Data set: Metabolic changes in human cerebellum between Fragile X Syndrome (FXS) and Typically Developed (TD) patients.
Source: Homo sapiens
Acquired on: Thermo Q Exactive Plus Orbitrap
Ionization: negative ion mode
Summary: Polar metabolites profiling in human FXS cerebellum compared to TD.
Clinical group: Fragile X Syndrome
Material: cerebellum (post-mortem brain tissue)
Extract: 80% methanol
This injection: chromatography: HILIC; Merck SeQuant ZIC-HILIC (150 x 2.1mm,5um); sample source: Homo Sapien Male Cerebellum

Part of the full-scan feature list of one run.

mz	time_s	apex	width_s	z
133.991	70	1.8e5	16	-
105.045	70	1.7e5	6	-
163.062	70	1.7e5	6	-
159.067	70	1.6e5	6	-
133.051	70	1.5e5	6	-
175.062	70	1.4e5	6	-
121.051	70	1.4e5	6	-
147.067	70	1.4e5	6	-
122.035	70	1.3e5	6	-
118.040	70	1.3e5	6	-
87.044	70	1.2e5	16	-
138.066	70	1.1e5	6	-
107.024	70	1.1e5	6	-
162.066	70	1.1e5	6	-
173.082	70	1.1e5	6	-
198.078	70	9.9e4	4	-
189.077	70	9.7e4	6	-
110.035	70	9.4e4	6	-
172.062	70	9.4e4	4	-
95.024	70	9.3e4	6	-
146.071	70	8.6e4	6	-
114.018	70	8.3e4	6	-
137.035	70	8.2e4	6	-
177.077	70	8.2e4	6	-
111.055	70	7.9e4	6	-
144.056	70	7.8e4	6	-
187.062	70	7.5e4	6	-
108.019	70	7.4e4	6	-
93.008	70	7.3e4	4	-
125.035	70	7.2e4	6	-
134.071	70	7.0e4	6	-
149.046	70	6.8e4	6	-
152.046	70	6.2e4	6	-
173.046	70	5.7e4	6	-
225.089	70	5.7e4	3	-
164.046	70	4.9e4	6	-
165.077	70	4.9e4	4	-
113.034	70	4.6e4	7	-
166.061	70	4.2e4	6	-
150.030	70	4.2e4	6	-
135.055	70	3.9e4	4	-
228.089	70	3.8e4	3	-
127.050	70	3.8e4	6	-
237.090	70	3.6e4	3	-
243.100	70	3.5e4	3	-
94.029	70	2.8e4	22	-
115.050	70	2.6e4	7	-
230.105	70	2.5e4	2	-
240.089	70	2.2e4	3	-
116.034	70	2.1e4	9	-
241.084	70	2.0e4	6	-
242.105	70	1.9e4	3	-
134.894	73	1.8e5	51	-
172.142	74	2.5e4	56	-
131.035	76	1.2e5	6	-
130.040	76	1.2e5	6	-
186.078	76	1.0e5	9	-
133.051	76	1.0e5	6	-
105.045	76	9.5e4	6	-
159.067	76	9.5e4	10	-
118.040	76	8.8e4	6	-
147.067	76	6.9e4	12	-
198.078	76	6.7e4	4	-
213.089	76	6.3e4	6	-
107.024	76	6.3e4	15	-
124.051	76	6.2e4	13	-
144.056	76	5.7e4	6	-
187.062	76	5.1e4	9	-
172.062	76	4.5e4	4	-
228.089	76	3.3e4	4	-
225.089	76	3.1e4	7	-
164.082	76	2.7e4	6	-
201.077	76	2.7e4	6	-
239.105	76	2.0e4	7	-
230.104	76	2.0e4	4	-
186.114	76	1.9e4	6	-
158.892	77	3.0e4	60	-
74.989	77	2.1e4	12	-
130.086	79	2.6e4	18	-
75.007	80	1.6e5	176	-
94.029	80	2.5e4	12	-
155.070	80	2.4e4	10	-
116.071	81	2.1e4	19	-
183.102	81	1.9e4	28	-
172.105	83	2.0e4	18	-
150.001	83	1.9e4	9	-
93.016	84	2.2e4	20	-
82.953	84	2.2e4	16	-
87.044	86	1.1e5	13	-
204.913	87	3.0e4	38	-
152.071	87	2.2e4	41	-
111.044	87	2.0e4	23	-
137.923	87	1.9e4	20	-
161.893	89	3.0e4	63	-
74.989	89	2.0e4	7	-
100.984	90	1.3e5	41	-
213.149	90	2.2e4	22	-
107.925	90	2.0e4	9	-
156.066	90	1.9e4	10	-
201.113	90	1.8e4	7	-
172.105	92	1.9e4	10	-
159.067	93	1.8e5	10	-
133.991	93	1.8e5	23	-
82.028	93	1.8e5	10	-
105.045	93	1.7e5	10	-
118.040	93	1.7e5	6	-
121.051	93	1.7e5	10	-
147.067	93	1.6e5	10	-
186.078	93	1.6e5	16	-
107.024	93	1.4e5	10	-
175.062	93	1.4e5	10	-
198.078	93	1.3e5	10	-
122.035	93	1.3e5	16	-
124.050	93	1.3e5	10	-
189.077	93	1.2e5	6	-
138.066	93	1.1e5	10	-
172.062	93	1.1e5	6	-
162.066	93	1.1e5	10	-
173.082	93	9.8e4	10	-
114.018	93	9.6e4	10	-
177.077	93	8.8e4	10	-
110.035	93	8.8e4	10	-
173.046	93	8.4e4	6	-
146.071	93	8.4e4	10	-
111.055	93	8.4e4	6	-
187.062	93	8.3e4	6	-
144.056	93	8.0e4	16	-
225.089	93	7.8e4	3	-
134.071	93	7.4e4	6	-
108.019	93	7.4e4	10	-
213.089	93	7.3e4	6	-
95.024	93	7.1e4	10	-
149.046	93	7.1e4	6	-
96.055	93	6.8e4	6	-
108.056	93	6.8e4	7	-
190.073	93	6.6e4	6	-
201.077	93	6.4e4	4	-
200.094	93	6.3e4	9	-
184.062	93	6.2e4	6	-
160.051	93	6.0e4	6	-
161.082	93	5.8e4	9	-
97.039	93	5.7e4	13	-
135.055	93	5.6e4	4	-
152.046	93	5.4e4	7	-
212.094	93	5.2e4	4	-
228.089	93	5.0e4	3	-
139.050	93	4.7e4	10	-
151.050	93	4.5e4	10	-
138.030	93	4.4e4	9	-
156.056	93	4.3e4	10	-
135.067	93	4.3e4	7	-
230.105	93	4.2e4	3	-
239.105	93	4.0e4	3	-
214.073	93	3.8e4	4	-
164.082	93	3.6e4	10	-
237.090	93	3.5e4	3	-
255.100	93	3.4e4	4	-
127.050	93	3.1e4	28	-
116.034	93	3.0e4	7	-
199.061	93	3.0e4	9	-
227.105	93	2.8e4	6	-
229.084	93	2.6e4	4	-
223.073	93	2.5e4	4	-
224.094	93	2.3e4	3	-
186.114	93	2.2e4	26	-
226.109	93	2.2e4	4	-
134.922	93	2.0e4	40	-
95.979	95	2.3e4	21	-
153.991	95	1.9e4	7	-
170.081	96	2.0e4	19	-
82.040	98	1.5e5	10	-
125.035	98	8.6e4	9	-
93.008	98	7.1e4	10	-
161.046	98	5.8e4	10	-
150.030	98	5.0e4	10	-
113.034	98	4.8e4	10	-
164.046	98	4.1e4	16	-
185.117	98	4.1e4	56	-
115.050	98	2.7e4	15	-
176.082	98	2.5e4	6	-
147.027	98	2.0e4	41	-
209.949	98	1.8e4	7	-
113.023	99	1.8e4	48	-
139.006	100	2.3e4	19	-
172.142	100	2.3e4	15	-
183.138	100	2.2e4	12	-
130.050	100	2.2e4	37	-
204.913	100	2.1e4	15	-
156.066	100	1.8e4	15	-
90.922	102	9.4e4	34	-
225.089	102	5.0e4	6	-
228.089	102	4.4e4	2	-
243.100	102	2.5e4	8	-
213.149	102	2.2e4	15	-
241.084	102	2.1e4	10	-
199.097	102	2.1e4	13	-
229.084	102	2.0e4	6	-
127.039	102	1.9e4	7	-
124.000	102	1.9e4	21	-
166.061	103	3.1e4	7	-
